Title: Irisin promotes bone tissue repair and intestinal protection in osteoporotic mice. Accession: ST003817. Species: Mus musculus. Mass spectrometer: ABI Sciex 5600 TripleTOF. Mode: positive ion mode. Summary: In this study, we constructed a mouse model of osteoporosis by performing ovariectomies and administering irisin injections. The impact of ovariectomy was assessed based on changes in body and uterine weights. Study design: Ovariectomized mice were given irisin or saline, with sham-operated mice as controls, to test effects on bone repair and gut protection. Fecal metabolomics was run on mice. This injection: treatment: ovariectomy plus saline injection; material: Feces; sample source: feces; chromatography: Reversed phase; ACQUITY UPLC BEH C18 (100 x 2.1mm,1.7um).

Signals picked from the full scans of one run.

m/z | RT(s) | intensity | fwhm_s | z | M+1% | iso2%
426.2614 | 339 | 8.9e5 | 4 | - | - | -
255.1377 | 340 | 8.2e5 | 4 | - | - | -
183.0805 | 341 | 3.7e6 | 258 | 1 | 16 | -
371.2581 | 341 | 3.7e6 | 6 | 1 | 25 | -
406.2950 | 341 | 1.5e6 | 6 | 1 | 22 | -
439.3568 | 341 | 1.4e6 | 8 | 1 | 31 | -
99.0139 | 341 | 1.3e6 | 8 | - | - | -
457.3673 | 341 | 7.4e5 | 9 | - | - | -
367.2474 | 341 | 6.4e5 | 13 | - | - | -
230.2115 | 342 | 6.2e5 | 9 | - | - | -
227.1277 | 343 | 2.4e6 | 7 | 1 | 16 | -
99.0140 | 343 | 1.4e6 | 15 | - | - | -
469.3313 | 343 | 1.2e6 | 6 | 1 | 32 | -
197.6168 | 343 | 6.4e5 | 11 | - | - | -
217.1588 | 344 | 1.3e6 | 9 | - | - | -
296.1857 | 344 | 1.1e6 | 6 | - | - | -
485.3260 | 344 | 7.3e5 | 5 | - | - | -
423.3224 | 344 | 1.7e6 | 10 | 1 | 27 | -
445.3039 | 344 | 9.0e5 | 9 | - | - | -
84.2851 | 344 | 8.1e5 | 35 | - | - | -
149.0960 | 345 | 3.1e6 | 14 | 1 | 13 | -
91.0279 | 347 | 1.1e6 | 56 | - | - | -
90.5074 | 347 | 9.7e5 | 45 | - | - | -
405.3113 | 347 | 8.3e5 | 7 | - | - | -
81.5211 | 347 | 6.2e6 | 57 | - | - | -
99.5125 | 347 | 1.6e6 | 54 | - | - | -
109.5218 | 348 | 7.1e5 | 19 | - | - | -
139.9878 | 349 | 8.7e5 | 54 | - | - | -
102.5357 | 349 | 2.4e6 | 55 | - | - | -
398.7618 | 350 | 2.1e6 | 33 | - | - | -
406.7480 | 350 | 1.7e6 | 42 | 2 | 41 | -
472.3137 | 350 | 8.2e5 | 11 | - | - | -
441.3363 | 351 | 2.8e6 | 5 | 1 | 30 | -
286.3103 | 351 | 1.1e6 | 5 | - | - | -
455.3520 | 351 | 7.2e5 | 11 | - | - | -
459.3466 | 352 | 2.4e6 | 5 | 1 | 31 | -
184.9855 | 352 | 1.2e6 | 49 | - | - | -
139.0178 | 352 | 1.7e6 | 58 | - | - | -
251.1642 | 352 | 1.4e6 | 7 | 1 | 20 | -
84.2851 | 352 | 9.5e5 | 6 | - | - | -
418.7476 | 352 | 6.4e5 | 30 | - | - | -
343.2858 | 353 | 1.2e6 | 45 | - | - | -
167.0702 | 353 | 1.1e6 | 12 | - | - | -
415.3204 | 354 | 2.4e6 | 6 | 1 | 28 | -
111.5220 | 354 | 1.1e6 | 26 | - | - | -
242.2842 | 355 | 3.0e6 | 6 | 1 | 16 | -
112.0181 | 356 | 4.6e6 | 51 | - | - | -
471.3101 | 357 | 2.5e6 | 11 | - | - | -
156.9906 | 357 | 7.9e5 | 55 | - | - | -
100.5102 | 357 | 6.8e5 | 45 | - | - | -
440.2767 | 357 | 1.8e6 | 13 | 1 | 27 | -
361.2371 | 359 | 1.1e6 | 6 | - | - | -
356.3524 | 359 | 2.5e6 | 5 | 1 | 24 | -
87.2873 | 359 | 1.1e6 | 4 | - | - | -
427.3205 | 359 | 8.1e5 | 7 | - | - | -
352.2478 | 360 | 8.1e5 | 5 | - | - | -
257.6551 | 361 | 3.7e6 | 21 | - | - | -
277.6669 | 362 | 1.0e6 | 16 | - | - | -
87.2873 | 362 | 4.0e6 | 4 | - | - | -
236.6400 | 362 | 1.8e6 | 21 | - | - | -
239.1430 | 362 | 7.9e5 | 21 | - | - | -
443.3154 | 362 | 7.5e5 | 7 | - | - | -
353.2685 | 363 | 5.2e6 | 10 | 1 | 21 | -
582.3423 | 363 | 3.6e6 | 7 | 1 | 42 | -
245.6454 | 363 | 1.9e6 | 17 | 2 | 36 | -
393.2613 | 363 | 9.7e5 | 8 | - | - | -
412.2731 | 364 | 4.6e6 | 16 | 2 | 50 | -
432.7863 | 364 | 2.5e6 | 13 | 2 | 59 | -
627.5342 | 364 | 7.6e5 | 29 | 1 | 61 | -
205.1585 | 364 | 7.0e5 | 11 | - | - | -
87.3991 | 365 | 6.6e6 | 3 | - | - | -
93.0701 | 365 | 2.5e6 | 4 | - | - | -
531.2721 | 365 | 2.2e6 | 16 | 1 | 40 | 45
181.1221 | 365 | 1.8e6 | 13 | - | - | -
248.1481 | 365 | 1.1e6 | 19 | - | - | -
86.9517 | 365 | 9.8e5 | 8 | - | - | -
791.0525 | 365 | 8.9e5 | 6 | 2 | 97 | -
117.0699 | 365 | 8.6e5 | 8 | - | - | -
257.2261 | 365 | 6.7e5 | 10 | - | - | -
608.4191 | 365 | 6.5e6 | 5 | 2 | 80 | -
91.0546 | 365 | 5.3e6 | 6 | 1 | 9 | -
215.1793 | 365 | 5.1e6 | 8 | 1 | 21 | -
243.2107 | 365 | 5.0e6 | 8 | 1 | 29 | -
488.2457 | 365 | 4.9e6 | 16 | 1 | 31 | 28
195.1378 | 365 | 4.8e6 | 9 | 1 | 12 | -
839.5107 | 365 | 4.6e6 | 5 | 1 | 50 | 30
780.5512 | 365 | 4.5e6 | 7 | 1 | 48 | -
321.2574 | 365 | 4.4e6 | 7 | 1 | 26 | -
105.0700 | 365 | 4.4e6 | 6 | 1 | 11 | -
119.0856 | 365 | 4.2e6 | 7 | - | - | -
118.0652 | 365 | 3.9e6 | 8 | - | - | -
221.1534 | 365 | 3.9e6 | 16 | 1 | 16 | -
703.5739 | 365 | 3.6e6 | 24 | 1 | 50 | 13
135.1167 | 365 | 3.6e6 | 9 | 1 | 16 | -
415.2811 | 365 | 3.5e6 | 4 | 1 | 30 | -
767.5810 | 365 | 3.5e6 | 4 | 1 | 71 | 22
107.0857 | 365 | 3.5e6 | 8 | - | - | -
95.0858 | 365 | 3.5e6 | 10 | - | - | -
175.1480 | 365 | 3.3e6 | 8 | 1 | 14 | -
189.1636 | 365 | 3.2e6 | 9 | 1 | 14 | -
229.1950 | 365 | 3.1e6 | 7 | 1 | 17 | -
133.1010 | 365 | 3.1e6 | 8 | - | - | -
203.1792 | 365 | 3.0e6 | 9 | 1 | 19 | -
121.1011 | 365 | 3.0e6 | 8 | - | - | -
161.1323 | 365 | 2.8e6 | 6 | 1 | 14 | -
147.1166 | 365 | 2.8e6 | 7 | - | - | -
194.1174 | 365 | 2.7e6 | 14 | - | - | -
140.0680 | 365 | 2.5e6 | 8 | - | - | -
149.1323 | 365 | 2.2e6 | 11 | - | - | -
247.1691 | 365 | 2.2e6 | 7 | - | - | -
398.3046 | 365 | 2.1e6 | 5 | 1 | 22 | -
804.5529 | 365 | 2.1e6 | 8 | 1 | 60 | -
207.1378 | 365 | 2.1e6 | 7 | - | - | -
201.1635 | 365 | 2.1e6 | 5 | - | - | -
275.2002 | 365 | 1.9e6 | 12 | 1 | 17 | -
529.2716 | 365 | 1.7e6 | 16 | 1 | 27 | -
235.1690 | 365 | 1.7e6 | 17 | - | - | -
87.5107 | 365 | 1.6e6 | 3 | - | - | -
805.0680 | 365 | 1.6e6 | 6 | 1 | 24 | -
237.1847 | 365 | 1.6e6 | 16 | - | - | -
410.3269 | 365 | 1.6e6 | 9 | 1 | 35 | -
828.5502 | 365 | 1.5e6 | 9 | 1 | 61 | -
249.1847 | 365 | 1.4e6 | 12 | - | - | -
261.1848 | 365 | 1.4e6 | 7 | - | - | -
224.1279 | 365 | 1.4e6 | 9 | - | - | -
159.1166 | 365 | 1.4e6 | 7 | - | - | -
131.0854 | 365 | 1.3e6 | 7 | - | - | -
263.2003 | 365 | 1.3e6 | 8 | - | - | -
301.2159 | 365 | 1.2e6 | 10 | - | - | -
823.5422 | 365 | 1.1e6 | 5 | 1 | 60 | -
89.3189 | 365 | 1.1e6 | 9 | - | - | -
84.3966 | 365 | 1.1e6 | 17 | - | - | -
169.1221 | 365 | 9.9e5 | 16 | - | - | -
89.6184 | 365 | 8.6e5 | 17 | - | - | -
193.1221 | 365 | 8.6e5 | 13 | - | - | -
209.1534 | 365 | 8.5e5 | 11 | - | - | -
89.7300 | 365 | 8.1e5 | 6 | - | - | -
796.5242 | 365 | 7.7e5 | 8 | - | - | -
83.0861 | 365 | 7.7e5 | 11 | - | - | -
365.1047 | 365 | 7.5e5 | 9 | - | - | -
431.2552 | 365 | 7.1e5 | 8 | - | - | -
145.1009 | 366 | 1.3e6 | 8 | - | - | -
167.1066 | 366 | 1.3e6 | 13 | - | - | -
163.1479 | 366 | 1.1e6 | 11 | - | - | -
604.3245 | 366 | 1.0e6 | 6 | - | - | -
564.3316 | 366 | 8.9e5 | 6 | - | - | -
187.1479 | 366 | 7.8e5 | 8 | - | - | -
429.2396 | 366 | 6.3e5 | 6 | - | - | -
173.1323 | 366 | 6.2e5 | 10 | - | - | -
453.3333 | 366 | 5.9e5 | 10 | - | - | -
192.0653 | 367 | 3.0e6 | 8 | - | - | -
146.0599 | 367 | 2.9e6 | 10 | - | - | -
177.1637 | 367 | 1.1e6 | 29 | - | - | -
413.2652 | 367 | 1.2e6 | 6 | 1 | 44 | -
607.4113 | 367 | 1.1e6 | 9 | 2 | 91 | -
337.2520 | 368 | 1.5e6 | 6 | 1 | 28 | -
299.2579 | 368 | 1.3e6 | 7 | - | - | -
256.1455 | 368 | 1.3e6 | 5 | 2 | 29 | -
445.2032 | 368 | 7.7e5 | 4 | - | - | -
281.2472 | 368 | 7.1e5 | 16 | - | - | -
411.2646 | 369 | 1.3e6 | 11 | - | - | -
258.1568 | 369 | 7.4e5 | 21 | - | - | -
249.1483 | 369 | 6.6e5 | 7 | - | - | -
293.2108 | 370 | 6.8e6 | 8 | 1 | 19 | -
277.2160 | 371 | 3.2e6 | 14 | 1 | 23 | -
411.7695 | 371 | 7.9e5 | 134 | - | - | -
455.3157 | 372 | 1.5e6 | 12 | 1 | 31 | -
358.2633 | 372 | 5.8e5 | 6 | - | - | -
351.2529 | 373 | 4.8e6 | 8 | 1 | 23 | -
369.2634 | 373 | 1.1e6 | 12 | 1 | 20 | -
391.2454 | 373 | 1.1e6 | 10 | - | - | -
313.2368 | 373 | 8.3e5 | 5 | - | - | -
313.2733 | 374 | 1.2e6 | 7 | - | - | -
99.0139 | 374 | 1.0e6 | 9 | - | - | -
331.2838 | 374 | 7.1e5 | 21 | - | - | -
397.3099 | 374 | 5.9e5 | 10 | - | - | -
415.3201 | 375 | 9.3e5 | 14 | - | - | -
439.3206 | 376 | 1.2e6 | 8 | 1 | 29 | -
309.6824 | 377 | 7.3e5 | 5 | - | - | -
293.1746 | 377 | 7.1e5 | 7 | - | - | -
200.2008 | 378 | 9.4e5 | 14 | - | - | -
110.5219 | 379 | 2.2e6 | 14 | - | - | -
99.0139 | 379 | 1.1e6 | 8 | - | - | -
158.9613 | 380 | 6.8e5 | 36 | - | - | -
77.9992 | 382 | 6.3e5 | 88 | - | - | -
469.2928 | 382 | 1.0e6 | 26 | - | - | -
291.1953 | 382 | 6.6e5 | 9 | - | - | -
255.2319 | 383 | 2.8e6 | 11 | 1 | 15 | -
82.5376 | 383 | 1.7e6 | 92 | - | - | -
410.2325 | 383 | 1.1e6 | 5 | 1 | 29 | -
237.2213 | 384 | 7.7e5 | 11 | - | - | -
196.1516 | 384 | 7.0e5 | 8 | - | - | -
304.2999 | 387 | 6.9e5 | 9 | - | - | -
457.3676 | 387 | 2.2e6 | 5 | 1 | 32 | -
439.3570 | 387 | 1.3e6 | 6 | 1 | 31 | -
471.3107 | 387 | 6.5e5 | 11 | - | - | -
97.9917 | 388 | 1.7e6 | 99 | - | - | -
139.0178 | 389 | 1.5e6 | 116 | - | - | -
327.2529 | 389 | 7.0e5 | 9 | - | - | -
94.0455 | 389 | 3.0e6 | 112 | - | - | -
